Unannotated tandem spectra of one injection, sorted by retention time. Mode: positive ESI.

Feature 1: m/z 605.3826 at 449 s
M/Z | Rel. Int.
:-: | :-:
200.9531 | 0.142
222.1955 | 0.149
284.0439 | 0.138
301.2116 | 0.170
346.7884 | 0.170
359.8630 | 0.163
371.1483 | 0.160
385.2910 | 0.142
447.8316 | 0.216
517.3842 | 0.163
527.6522 | 0.163
537.3940 | 1.000
538.2104 | 0.192
538.4036 | 0.486
539.3912 | 0.252
541.4241 | 0.149
543.3773 | 0.160
603.4277 | 0.323

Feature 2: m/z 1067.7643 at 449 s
M/Z | Rel. Int.
:-: | :-:
122.0687 | 0.154
221.1702 | 0.195
242.9172 | 0.151
266.0473 | 0.128
336.8499 | 0.151
470.7777 | 0.131
491.8796 | 0.141
501.7321 | 0.154
516.2756 | 0.151
537.3965 | 0.289
537.4406 | 0.148
543.3710 | 0.141
551.4085 | 0.245
553.3683 | 1.000
554.3679 | 0.248
554.3810 | 0.379
555.3798 | 0.221
860.5021 | 0.138

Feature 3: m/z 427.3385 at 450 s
M/Z | Rel. Int.
:-: | :-:
146.9389 | 0.110
149.1695 | 0.141
150.1237 | 0.110
157.1017 | 0.110
180.9439 | 0.107
200.9897 | 0.113
202.1684 | 0.113
206.9992 | 0.113
225.1724 | 0.116
253.8927 | 0.104
269.1112 | 0.110
295.0642 | 0.073
355.1820 | 0.110
385.1822 | 0.104
418.7045 | 0.085
424.8930 | 0.096
425.0038 | 0.102
427.3405 | 1.000

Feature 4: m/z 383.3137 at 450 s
M/Z | Rel. Int.
:-: | :-:
137.0949 | 0.198
184.8873 | 0.338
191.1063 | 0.118
208.2467 | 0.177
213.1144 | 0.360
295.2659 | 0.265
302.8031 | 0.243
383.3144 | 1.000

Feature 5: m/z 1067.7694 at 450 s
M/Z | Rel. Int.
:-: | :-:
98.9221 | 0.214
265.9373 | 0.224
271.1131 | 0.276
295.2078 | 0.208
313.1765 | 0.307
362.9358 | 0.208
446.2400 | 0.240
458.9053 | 0.286
480.1740 | 0.245
537.3947 | 0.583
539.3821 | 0.365
539.4229 | 0.234
551.4157 | 0.344
553.3746 | 1.000
554.3754 | 0.703
555.3741 | 0.391
717.4589 | 0.234
943.8314 | 0.250

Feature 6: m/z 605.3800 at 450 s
M/Z | Rel. Int.
:-: | :-:
216.9903 | 0.163
274.1430 | 0.128
286.3097 | 0.177
310.3125 | 0.139
325.2088 | 0.170
349.1302 | 0.149
354.2936 | 0.125
357.1352 | 0.122
357.6506 | 0.125
369.2113 | 0.125
407.3790 | 0.174
426.0836 | 0.115
537.3969 | 1.000
538.3846 | 0.302
539.3799 | 0.142
540.3973 | 0.118
603.4330 | 0.226
605.3854 | 0.160

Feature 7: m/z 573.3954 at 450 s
M/Z | Rel. Int.
:-: | :-:
135.0102 | 0.404
147.0040 | 0.312
149.1280 | 0.358
168.9339 | 0.367
186.9498 | 0.284
240.9573 | 1.000
269.2549 | 0.358
353.1370 | 0.339
371.1335 | 0.275
409.1364 | 0.239
409.1847 | 0.257
529.4466 | 0.275
538.3589 | 0.367
557.1158 | 0.293
559.5848 | 0.321
569.2970 | 0.303
571.3586 | 0.349
573.4018 | 0.973

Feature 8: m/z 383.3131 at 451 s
M/Z | Rel. Int.
:-: | :-:
143.0040 | 0.230
161.1057 | 0.281
177.1648 | 0.356
295.9980 | 0.057
313.1869 | 0.052
324.3252 | 0.207
345.2744 | 0.115
351.1722 | 0.190
383.3159 | 1.000

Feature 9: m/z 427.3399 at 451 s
M/Z | Rel. Int.
:-: | :-:
105.0742 | 0.253
168.0090 | 0.164
178.9281 | 0.288
198.9494 | 0.212
311.3004 | 0.240
311.3264 | 0.308
385.2445 | 0.178
389.2472 | 0.301
425.2128 | 0.233
425.2908 | 0.267
427.3411 | 1.000

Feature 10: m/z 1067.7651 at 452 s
M/Z | Rel. Int.
:-: | :-:
216.9257 | 0.170
218.9177 | 0.211
292.1992 | 0.175
293.0538 | 0.184
295.1495 | 0.224
302.8618 | 0.215
313.1763 | 0.170
320.8695 | 0.193
352.8152 | 0.184
537.3978 | 0.771
538.4136 | 0.610
551.4047 | 0.269
552.4179 | 0.498
553.1390 | 0.184
553.3676 | 1.000
554.3784 | 0.807
739.3682 | 0.175
1004.7218 | 0.188

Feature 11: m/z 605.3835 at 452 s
M/Z | Rel. Int.
:-: | :-:
156.1576 | 0.147
215.0595 | 0.151
223.1460 | 0.144
228.9993 | 0.151
267.8946 | 0.175
307.8455 | 0.137
342.0056 | 0.171
403.1398 | 0.144
466.2504 | 0.140
487.3352 | 0.147
517.3800 | 0.151
537.3954 | 1.000
538.3981 | 0.219
538.7881 | 0.171
539.3771 | 0.140
602.3879 | 0.175
603.3993 | 0.233
603.4462 | 0.274

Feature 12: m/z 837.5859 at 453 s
M/Z | Rel. Int.
:-: | :-:
158.9654 | 0.252
184.8866 | 0.496
202.8676 | 0.331
203.9576 | 0.288
226.9569 | 0.460
259.0909 | 0.252
320.8870 | 0.281
397.8618 | 0.273
413.2885 | 0.252
413.8066 | 0.345
432.8221 | 0.338
537.3873 | 0.935
572.8344 | 0.309
586.6498 | 0.360
677.3587 | 0.273
765.6599 | 0.288
834.5738 | 0.324
837.5875 | 1.000

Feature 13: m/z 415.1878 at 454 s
M/Z | Rel. Int.
:-: | :-:
139.0755 | 0.384
149.1325 | 0.434
165.0218 | 0.313
169.0137 | 0.384
172.1121 | 1.000
184.8869 | 0.252
260.1330 | 0.475
267.0414 | 0.293
297.2453 | 0.323
371.1557 | 0.344
389.1876 | 0.333
398.1873 | 0.333
413.3255 | 0.344

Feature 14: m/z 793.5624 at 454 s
M/Z | Rel. Int.
:-: | :-:
115.0244 | 0.180
174.9383 | 0.180
216.9183 | 0.196
246.0882 | 0.217
252.8751 | 0.170
298.1278 | 0.180
331.8420 | 0.175
414.8395 | 0.175
421.2159 | 0.201
537.3932 | 0.278
628.5944 | 0.186
632.0471 | 0.258
705.7928 | 0.232
722.5038 | 0.180
787.2322 | 0.211
790.5079 | 0.196
790.5840 | 0.227
793.5628 | 1.000

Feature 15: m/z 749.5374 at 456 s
M/Z | Rel. Int.
:-: | :-:
109.1026 | 0.173
173.0143 | 0.160
202.9018 | 0.180
240.9237 | 0.140
269.9573 | 0.150
273.1517 | 0.137
305.9940 | 0.163
320.8481 | 0.193
387.2157 | 0.137
510.2339 | 0.137
537.4107 | 0.140
571.2308 | 0.150
693.3968 | 0.163
696.3610 | 0.160
709.3766 | 0.363
711.3782 | 0.213
746.8224 | 0.150
749.5358 | 1.000

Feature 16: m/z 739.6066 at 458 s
M/Z | Rel. Int.
:-: | :-:
129.0508 | 0.147
149.9188 | 0.150
158.9666 | 0.137
242.9453 | 0.154
245.1373 | 0.141
272.8230 | 0.127
337.8994 | 0.134
375.3129 | 0.134
381.2971 | 1.000
382.2985 | 0.258
383.3067 | 0.134
409.1362 | 0.144
487.3441 | 0.134
523.8240 | 0.127
609.4328 | 0.127
617.4628 | 0.131
703.5858 | 0.134
737.5038 | 0.235

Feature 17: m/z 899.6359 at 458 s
M/Z | Rel. Int.
:-: | :-:
107.9683 | 0.035
187.9960 | 0.036
226.9886 | 0.036
252.8785 | 0.030
255.2388 | 0.037
349.1310 | 0.032
385.1465 | 0.032
385.2378 | 0.030
390.1624 | 0.039
405.8352 | 0.038
453.0864 | 0.033
519.2329 | 0.044
535.9595 | 0.039
537.3947 | 1.000
538.3000 | 0.032
538.4020 | 0.406
539.3955 | 0.112
540.4211 | 0.075

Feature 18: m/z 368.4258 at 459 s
M/Z | Rel. Int.
:-: | :-:
107.9704 | 0.301
109.1004 | 0.282
166.8011 | 0.327
201.7636 | 0.269
204.8227 | 0.231
212.1737 | 0.090
241.2728 | 0.237
268.2724 | 0.314
280.9597 | 0.263
324.3189 | 0.269
325.3304 | 0.160
327.0882 | 0.256
327.2034 | 0.244
335.1243 | 0.250
347.3223 | 0.103
368.4234 | 1.000

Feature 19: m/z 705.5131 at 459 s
M/Z | Rel. Int.
:-: | :-:
129.9975 | 0.097
175.9455 | 0.107
226.9537 | 0.110
251.1408 | 0.110
279.0714 | 0.110
289.0571 | 0.156
298.8777 | 0.133
299.1014 | 0.102
301.9997 | 0.117
346.7921 | 0.102
363.8724 | 0.130
385.2403 | 0.115
591.3774 | 0.097
635.3795 | 0.112
666.3298 | 0.102
686.3551 | 0.140
703.5040 | 0.112
705.5154 | 1.000

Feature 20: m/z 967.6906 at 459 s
M/Z | Rel. Int.
:-: | :-:
130.9296 | 0.236
185.8870 | 0.255
204.0828 | 0.242
236.9887 | 0.267
252.8782 | 0.255
286.0534 | 0.273
318.8902 | 0.261
371.1768 | 0.242
405.8534 | 0.236
437.1310 | 0.280
450.3369 | 0.236
450.3876 | 0.248
455.3387 | 0.261
470.9375 | 0.255
537.3982 | 0.708
609.3143 | 0.248
760.7998 | 0.267
967.7004 | 1.000

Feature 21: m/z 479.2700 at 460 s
M/Z | Rel. Int.
:-: | :-:
162.9906 | 0.110
172.1174 | 0.180
173.0168 | 0.163
182.0564 | 0.163
196.1407 | 0.180
204.9480 | 0.176
284.2687 | 0.155
305.1553 | 0.127
309.1177 | 0.192
334.8984 | 0.237
404.2391 | 0.147
416.2842 | 0.135
418.8057 | 0.163
419.4862 | 0.151
438.7636 | 0.220
464.3096 | 0.155
477.2831 | 0.188
479.2711 | 1.000

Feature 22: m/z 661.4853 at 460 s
M/Z | Rel. Int.
:-: | :-:
135.8972 | 0.099
141.8187 | 0.090
184.8952 | 0.090
211.1545 | 0.084
252.8817 | 0.079
254.8923 | 0.119
296.0252 | 0.088
301.0873 | 0.101
309.2857 | 0.137
327.0810 | 0.097
336.1014 | 0.093
489.2743 | 0.088
524.2745 | 0.081
551.3332 | 0.095
560.2763 | 0.099
599.3577 | 0.084
630.3826 | 0.128
661.4865 | 1.000

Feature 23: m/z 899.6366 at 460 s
M/Z | Rel. Int.
:-: | :-:
128.9625 | 0.103
147.9150 | 0.103
284.8193 | 0.100
346.7810 | 0.091
361.7721 | 0.096
388.8622 | 0.109
397.2271 | 0.100
417.7148 | 0.105
429.2687 | 0.105
507.5577 | 0.105
533.7335 | 0.096
537.3150 | 0.091
537.3969 | 1.000
538.3987 | 0.382
539.3945 | 0.172
539.4471 | 0.094
541.4149 | 0.141
621.3257 | 0.098

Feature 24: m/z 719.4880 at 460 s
M/Z | Rel. Int.
:-: | :-:
107.9600 | 0.358
161.8365 | 0.431
174.9490 | 0.486
182.9410 | 0.349
218.9057 | 0.385
263.1530 | 0.431
293.1719 | 0.449
311.9305 | 0.349
329.2262 | 0.349
358.2940 | 0.413
381.2855 | 0.349
448.7881 | 0.376
522.1803 | 0.367
537.4042 | 0.367
551.3332 | 0.349
607.3949 | 0.431
613.7586 | 0.349
719.4848 | 1.000

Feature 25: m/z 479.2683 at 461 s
M/Z | Rel. Int.
:-: | :-:
119.9537 | 0.271
158.9680 | 0.324
179.1091 | 0.252
204.0998 | 0.331
248.9912 | 0.219
278.7157 | 0.252
282.0817 | 0.232
290.0596 | 0.285
313.0246 | 0.278
317.1829 | 0.205
337.1348 | 0.318
360.0291 | 0.192
371.1620 | 0.252
416.3167 | 0.311
421.3185 | 0.232
433.2365 | 0.225
441.2351 | 0.212
479.2622 | 1.000

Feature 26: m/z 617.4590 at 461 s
M/Z | Rel. Int.
:-: | :-:
101.1094 | 0.112
177.0931 | 0.098
224.9389 | 0.092
241.9627 | 0.092
242.9615 | 0.138
243.9512 | 0.098
311.2103 | 0.084
409.1407 | 0.112
505.2914 | 0.086
518.5709 | 0.090
577.3300 | 0.120
578.3506 | 0.142
579.3361 | 0.098
581.8058 | 0.090
582.3292 | 0.096
614.3948 | 0.096
615.3918 | 0.108
617.4647 | 1.000

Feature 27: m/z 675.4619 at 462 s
M/Z | Rel. Int.
:-: | :-:
156.9419 | 0.196
208.8471 | 0.192
310.1368 | 0.192
310.1859 | 0.182
336.8425 | 0.206
417.1049 | 0.187
485.2413 | 0.196
537.4008 | 0.243
538.2935 | 0.196
538.3989 | 0.374
589.4397 | 0.187
618.7388 | 0.178
621.1769 | 0.187
672.4109 | 0.187
672.4574 | 0.182
673.6317 | 0.182
673.8929 | 0.224
675.4646 | 1.000

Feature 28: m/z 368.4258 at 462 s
M/Z | Rel. Int.
:-: | :-:
168.1043 | 0.121
171.1110 | 0.252
174.9806 | 0.107
184.8901 | 0.136
185.8870 | 0.165
188.0615 | 0.180
202.1653 | 0.146
211.7709 | 0.131
239.1229 | 0.121
256.0789 | 0.175
266.1837 | 0.257
283.2763 | 0.184
324.3332 | 0.151
335.1607 | 0.160
361.7002 | 0.262
366.2110 | 0.180
368.4297 | 1.000

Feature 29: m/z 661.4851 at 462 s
M/Z | Rel. Int.
:-: | :-:
98.0470 | 0.271
173.1085 | 0.271
200.8769 | 0.346
225.1661 | 0.308
232.9008 | 0.289
240.9638 | 0.271
243.0568 | 0.277
243.9388 | 0.302
331.1864 | 0.308
385.2168 | 0.289
388.8661 | 0.277
434.7000 | 0.239
528.5258 | 0.377
537.3888 | 0.296
551.2958 | 0.251
659.1719 | 0.245
659.5375 | 0.296
661.4894 | 1.000

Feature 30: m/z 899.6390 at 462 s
M/Z | Rel. Int.
:-: | :-:
189.0617 | 0.112
226.9466 | 0.126
323.8495 | 0.095
324.8531 | 0.093
381.2350 | 0.091
382.1331 | 0.093
385.2592 | 0.110
397.8938 | 0.095
471.3479 | 0.110
478.3521 | 0.162
489.7939 | 0.100
537.3967 | 1.000
538.3940 | 0.518
539.3970 | 0.110
539.5040 | 0.110
540.3998 | 0.105
718.4711 | 0.129
810.5834 | 0.098

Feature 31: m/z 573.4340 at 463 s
M/Z | Rel. Int.
:-: | :-:
210.0655 | 0.106
237.0468 | 0.122
242.8582 | 0.190
285.8547 | 0.151
297.2935 | 0.190
313.8349 | 0.100
322.1325 | 0.113
346.7920 | 0.096
349.9532 | 0.096
381.2970 | 0.103
411.3649 | 0.100
416.4019 | 0.141
433.3564 | 0.122
487.3786 | 0.135
540.8360 | 0.109
553.3397 | 0.122
570.3792 | 0.103
573.4348 | 1.000

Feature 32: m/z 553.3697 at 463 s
M/Z | Rel. Int.
:-: | :-:
107.9662 | 0.271
216.9313 | 0.258
240.8556 | 0.252
263.1303 | 0.232
280.9062 | 0.338
298.3409 | 0.219
310.0666 | 0.245
311.0908 | 0.258
311.2979 | 0.265
325.8043 | 0.265
326.2967 | 0.470
337.4016 | 0.285
349.1235 | 0.238
371.1635 | 0.278
437.2265 | 0.285
439.2223 | 0.212
550.6376 | 1.000
551.6234 | 0.623

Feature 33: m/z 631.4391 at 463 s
M/Z | Rel. Int.
:-: | :-:
156.0430 | 0.130
158.9629 | 0.149
161.1005 | 0.149
190.1552 | 0.146
226.9468 | 0.286
269.1129 | 0.140
309.1631 | 0.143
320.8620 | 0.188
330.2597 | 0.140
371.1635 | 0.143
444.2276 | 0.140
459.2840 | 0.136
546.8000 | 0.188
595.0434 | 0.143
628.4101 | 0.156
628.9183 | 0.140
629.4732 | 0.153
631.4379 | 1.000

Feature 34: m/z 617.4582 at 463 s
M/Z | Rel. Int.
:-: | :-:
123.0403 | 0.247
200.9727 | 0.238
218.9852 | 0.212
220.9807 | 0.160
240.9619 | 0.351
242.9471 | 0.165
296.8853 | 0.186
309.3332 | 0.242
332.1287 | 0.199
346.8772 | 0.208
356.2437 | 0.208
378.2562 | 0.177
410.1607 | 0.182
542.9162 | 0.165
579.3336 | 0.320
580.3376 | 0.190
614.3848 | 0.208
617.4540 | 1.000

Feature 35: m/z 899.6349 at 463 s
M/Z | Rel. Int.
:-: | :-:
116.0556 | 0.115
129.9906 | 0.149
163.1092 | 0.164
226.9495 | 0.146
227.2019 | 0.115
258.1020 | 0.131
381.3164 | 0.119
383.2388 | 0.152
446.8254 | 0.149
466.7055 | 0.134
537.3953 | 1.000
538.3978 | 0.280
538.5704 | 0.131
539.3968 | 0.115
564.2309 | 0.115
619.2734 | 0.115
662.4768 | 0.119
896.6028 | 0.210

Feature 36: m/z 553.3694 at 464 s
M/Z | Rel. Int.
:-: | :-:
126.0880 | 0.650
133.0699 | 0.612
142.9421 | 0.513
190.0593 | 0.737
193.0397 | 0.612
207.0649 | 0.638
225.0767 | 0.638
226.9587 | 0.775
281.1801 | 0.650
301.2118 | 0.500
349.2391 | 0.675
509.2813 | 0.612
548.3654 | 0.675
550.6218 | 1.000
551.0251 | 0.612
551.3475 | 0.550
551.3965 | 0.550
551.4091 | 0.625

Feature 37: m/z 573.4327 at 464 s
M/Z | Rel. Int.
:-: | :-:
158.9630 | 0.182
226.9527 | 0.125
231.0639 | 0.136
234.8916 | 0.151
239.0922 | 0.155
240.9563 | 0.144
253.1319 | 0.224
283.1995 | 0.148
299.1429 | 0.125
371.1754 | 0.212
375.2125 | 0.178
385.0960 | 0.193
461.3041 | 0.129
471.4605 | 0.159
488.2978 | 0.136
570.3720 | 0.269
570.8599 | 0.201
573.4358 | 1.000

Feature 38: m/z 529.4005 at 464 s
M/Z | Rel. Int.
:-: | :-:
107.0892 | 0.067
120.1195 | 0.058
123.9383 | 0.070
140.1521 | 0.067
166.0874 | 0.066
282.2892 | 0.057
297.7641 | 0.089
310.7893 | 0.072
342.2640 | 0.063
366.3826 | 0.066
426.3133 | 0.060
460.0269 | 0.064
482.3829 | 0.080
502.4102 | 0.066
526.5375 | 0.064
527.3051 | 0.066
527.3855 | 0.118
529.4072 | 1.000

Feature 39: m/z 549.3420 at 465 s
M/Z | Rel. Int.
:-: | :-:
133.0622 | 0.406
151.0786 | 0.346
161.0021 | 0.338
179.0719 | 0.384
184.8926 | 0.353
189.0564 | 0.331
197.0869 | 0.301
290.1411 | 0.316
296.8615 | 0.376
299.3632 | 0.316
348.7892 | 0.308
377.1926 | 0.384
381.1769 | 0.414
405.8095 | 0.301
482.2737 | 0.353
508.1501 | 0.331
546.3864 | 0.323
549.3344 | 1.000

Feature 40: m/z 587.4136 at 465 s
M/Z | Rel. Int.
:-: | :-:
115.0737 | 0.209
260.9237 | 0.235
281.2989 | 0.261
310.3088 | 0.209
312.8311 | 0.209
337.1971 | 0.255
403.9513 | 0.294
453.3578 | 0.235
457.2138 | 0.229
500.3469 | 0.209
519.2558 | 0.274
545.3587 | 0.274
547.4243 | 0.216
567.2990 | 0.222
568.0625 | 0.353
584.8586 | 0.281
585.3821 | 0.301
587.4152 | 1.000

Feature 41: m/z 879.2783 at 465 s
M/Z | Rel. Int.
:-: | :-:
116.0537 | 0.128
128.1439 | 0.049
172.1162 | 0.463
173.1192 | 0.069
174.1114 | 0.021
268.0231 | 0.033
286.0366 | 0.065
288.0355 | 0.024
471.1075 | 1.000
472.1096 | 0.234
473.1044 | 0.516
474.1065 | 0.114
475.1043 | 0.043

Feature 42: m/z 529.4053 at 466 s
M/Z | Rel. Int.
:-: | :-:
107.9642 | 0.161
128.9535 | 0.128
143.0230 | 0.117
158.9680 | 0.134
161.0627 | 0.148
189.0700 | 0.124
191.1034 | 0.141
203.0407 | 0.144
284.2722 | 0.138
314.2620 | 0.117
423.1918 | 0.117
486.4172 | 0.151
496.8538 | 0.144
515.9955 | 0.208
521.9760 | 0.128
526.3366 | 0.141
527.3553 | 0.124
529.4102 | 1.000

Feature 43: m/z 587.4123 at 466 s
M/Z | Rel. Int.
:-: | :-:
175.9561 | 0.226
247.0667 | 0.355
271.1161 | 0.264
282.2858 | 0.226
284.2689 | 0.335
285.2765 | 0.245
297.2697 | 0.245
309.2263 | 0.252
310.3192 | 0.219
359.1725 | 0.368
360.9740 | 0.252
380.9243 | 0.245
441.2980 | 0.245
484.5228 | 0.226
526.3731 | 0.290
554.3752 | 0.342
584.3853 | 0.639
587.4130 | 1.000

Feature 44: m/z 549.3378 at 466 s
M/Z | Rel. Int.
:-: | :-:
95.0957 | 0.512
106.0741 | 0.593
135.0841 | 0.558
139.0733 | 0.582
160.1849 | 0.523
161.0620 | 0.942
179.0626 | 0.535
185.0840 | 0.663
273.1221 | 0.500
281.1367 | 0.593
298.3371 | 0.826
309.2788 | 0.488
437.1977 | 1.000
438.2278 | 0.500
489.3125 | 0.884
492.3434 | 0.546
547.3120 | 0.500
547.3637 | 0.512

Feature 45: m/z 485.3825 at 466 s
M/Z | Rel. Int.
:-: | :-:
158.9630 | 0.241
176.0750 | 0.195
182.0135 | 0.179
197.2518 | 0.179
202.1144 | 0.195
216.9637 | 0.195
217.1074 | 0.231
231.0457 | 0.179
303.9954 | 0.226
328.3350 | 0.226
344.3208 | 0.200
366.4092 | 0.190
386.7420 | 0.246
415.2739 | 0.205
447.1750 | 0.272
456.7670 | 0.200
483.2444 | 0.210
485.3845 | 1.000

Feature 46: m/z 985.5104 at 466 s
M/Z | Rel. Int.
:-: | :-:
127.0979 | 0.191
128.1637 | 0.191
129.9862 | 0.195
172.1158 | 0.812
173.0928 | 0.188
226.9627 | 0.203
259.0623 | 0.168
268.0276 | 0.168
284.8161 | 0.184
286.0359 | 0.281
346.8849 | 0.199
414.8522 | 0.168
439.9110 | 0.168
449.1974 | 0.184
471.1057 | 0.820
472.1044 | 0.363
473.1094 | 1.000
527.4147 | 0.176

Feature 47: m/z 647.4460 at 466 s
M/Z | Rel. Int.
:-: | :-:
107.9642 | 0.215
158.9731 | 0.239
175.0386 | 0.182
184.8953 | 0.191
186.1124 | 0.206
255.1467 | 0.230
265.9565 | 0.196
291.1352 | 0.196
367.1411 | 0.191
371.1508 | 0.302
393.2234 | 0.292
434.7625 | 0.220
469.0004 | 0.177
473.1344 | 0.182
536.3284 | 0.364
561.3748 | 0.187
645.4368 | 0.230
647.4553 | 1.000

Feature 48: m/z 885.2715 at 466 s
M/Z | Rel. Int.
:-: | :-:
116.0531 | 0.102
118.0475 | 0.041
128.1429 | 0.052
172.1163 | 0.594
173.1212 | 0.093
174.1099 | 0.079
175.1150 | 0.061
226.9448 | 0.045
268.0204 | 0.044
270.0242 | 0.114
286.0374 | 0.047
288.0318 | 0.094
471.1056 | 0.257
472.1083 | 0.224
473.1049 | 1.000
474.1083 | 0.457
475.1041 | 0.363
476.1022 | 0.049

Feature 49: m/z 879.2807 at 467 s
M/Z | Rel. Int.
:-: | :-:
116.0535 | 0.154
128.1447 | 0.053
172.1165 | 0.580
173.1196 | 0.065
174.1121 | 0.044
268.0288 | 0.045
270.0197 | 0.023
286.0319 | 0.066
288.0316 | 0.039
471.1068 | 1.000
472.1111 | 0.255
473.1041 | 0.609
474.1096 | 0.160
475.0984 | 0.083
476.0945 | 0.030

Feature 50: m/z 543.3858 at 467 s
M/Z | Rel. Int.
:-: | :-:
125.1309 | 0.124
166.1283 | 0.108
184.8870 | 0.126
184.9059 | 0.103
212.1273 | 0.121
226.9585 | 0.134
252.8658 | 0.158
265.9044 | 0.103
291.8894 | 0.113
293.8752 | 0.124
297.2969 | 0.100
350.1543 | 0.108
404.2630 | 0.108
404.8435 | 0.103
431.2584 | 0.129
535.0612 | 0.116
540.3964 | 0.100
543.3910 | 1.000

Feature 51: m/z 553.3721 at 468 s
M/Z | Rel. Int.
:-: | :-:
107.9766 | 0.549
130.1541 | 0.615
154.1518 | 0.539
158.9604 | 0.439
163.9091 | 0.517
184.8924 | 0.494
188.0505 | 0.571
216.9254 | 0.527
249.1827 | 0.517
254.2539 | 0.692
269.8589 | 0.472
313.1853 | 0.461
327.3149 | 0.472
479.2578 | 0.483
524.3518 | 0.505
550.6367 | 1.000
551.3692 | 0.813
551.6387 | 0.879

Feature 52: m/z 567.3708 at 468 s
M/Z | Rel. Int.
:-: | :-:
135.1187 | 0.656
158.9629 | 0.556
186.1014 | 0.489
209.1175 | 0.544
226.9535 | 0.667
257.1018 | 0.567
269.8851 | 0.511
282.3090 | 0.544
296.7618 | 0.633
307.1891 | 0.500
311.3120 | 0.467
337.1786 | 0.467
479.3188 | 0.500
502.0619 | 0.467
505.3808 | 0.511
565.3235 | 0.567
565.3770 | 0.911
567.3735 | 1.000

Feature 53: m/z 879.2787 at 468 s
M/Z | Rel. Int.
:-: | :-:
116.0518 | 0.217
128.1437 | 0.123
134.8389 | 0.044
172.1158 | 0.767
173.1152 | 0.153
226.9529 | 0.078
268.0270 | 0.056
280.1995 | 0.044
286.0326 | 0.120
288.0305 | 0.043
403.9510 | 0.041
434.7166 | 0.044
471.1064 | 1.000
472.1060 | 0.255
473.1060 | 0.512
474.1020 | 0.191
475.0979 | 0.083
537.4092 | 0.058

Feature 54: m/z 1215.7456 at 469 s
M/Z | Rel. Int.
:-: | :-:
107.9786 | 0.435
158.9668 | 0.641
226.9568 | 0.685
243.9388 | 0.446
271.1356 | 0.413
431.4941 | 0.543
438.1926 | 0.467
478.1387 | 0.457
509.6942 | 0.413
515.3851 | 0.620
661.6576 | 0.478
668.7877 | 0.402
687.6486 | 0.402
800.3371 | 0.413
977.1550 | 0.457
1019.6578 | 0.478
1170.7947 | 0.478
1215.7496 | 1.000

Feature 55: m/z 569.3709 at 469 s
M/Z | Rel. Int.
:-: | :-:
129.9861 | 0.753
143.1110 | 0.597
160.1269 | 0.571
160.9692 | 0.416
189.1602 | 0.468
227.8890 | 0.532
233.1013 | 0.493
250.2332 | 0.649
358.1396 | 0.416
408.8620 | 0.428
418.1909 | 0.506
482.2946 | 0.545
515.1050 | 0.416
549.3413 | 0.455
564.6471 | 0.520
566.2941 | 0.662
566.5594 | 0.506
567.3655 | 1.000

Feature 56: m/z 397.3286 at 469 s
M/Z | Rel. Int.
:-: | :-:
132.0798 | 0.251
145.0365 | 0.129
145.0964 | 0.178
158.9604 | 0.166
243.0692 | 0.270
258.0349 | 0.196
260.9138 | 0.184
379.4184 | 0.203
390.4808 | 0.147
395.1828 | 0.172
397.3292 | 1.000

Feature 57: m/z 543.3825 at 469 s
M/Z | Rel. Int.
:-: | :-:
120.9826 | 0.456
156.1425 | 0.356
184.8897 | 0.495
193.0119 | 0.446
207.1020 | 0.426
252.8918 | 0.505
259.2320 | 0.346
294.2131 | 0.396
326.1098 | 0.366
411.2116 | 0.356
432.2303 | 0.535
434.2644 | 0.406
444.2419 | 0.396
485.3640 | 0.416
535.8028 | 0.376
540.3734 | 0.644
541.3639 | 0.366
543.3830 | 1.000

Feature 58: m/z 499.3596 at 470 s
M/Z | Rel. Int.
:-: | :-:
158.9662 | 0.283
161.0574 | 0.152
184.8923 | 0.184
194.1610 | 0.176
196.8352 | 0.168
221.0782 | 0.152
223.1010 | 0.197
226.9404 | 0.160
233.1862 | 0.164
252.8624 | 0.156
253.9840 | 0.160
264.1804 | 0.213
335.1968 | 0.209
435.0524 | 0.176
488.8557 | 0.164
496.4449 | 0.160
497.3310 | 0.160
499.3614 | 1.000

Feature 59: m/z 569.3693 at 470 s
M/Z | Rel. Int.
:-: | :-:
116.0513 | 0.505
125.0841 | 0.458
158.9603 | 0.383
184.8950 | 0.570
191.1058 | 0.421
196.1266 | 0.421
198.9828 | 0.505
213.1429 | 0.439
226.9584 | 0.654
227.1563 | 0.570
261.2030 | 0.402
295.9427 | 0.383
297.1972 | 0.505
324.8958 | 0.411
380.2637 | 0.383
409.3286 | 0.467
490.3486 | 0.514
567.3602 | 1.000

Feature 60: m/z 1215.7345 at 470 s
M/Z | Rel. Int.
:-: | :-:
216.9148 | 0.213
226.9561 | 0.234
242.9262 | 0.234
284.8190 | 0.282
314.0957 | 0.223
320.8654 | 0.223
474.1039 | 0.197
525.8245 | 0.197
537.4344 | 0.223
553.3065 | 0.245
609.7903 | 0.229
612.0482 | 0.234
626.8141 | 0.255
670.0178 | 0.223
703.6635 | 0.213
801.5530 | 0.202
888.8182 | 0.271
1215.7483 | 1.000

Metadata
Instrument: maXis
Run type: standard
Method: Bruker maXis qTOF, positive ESI, C18 reversed phase LC-MS/MS
Material: natural product library compound MLS001048998
Project: NIH Natural Products Library
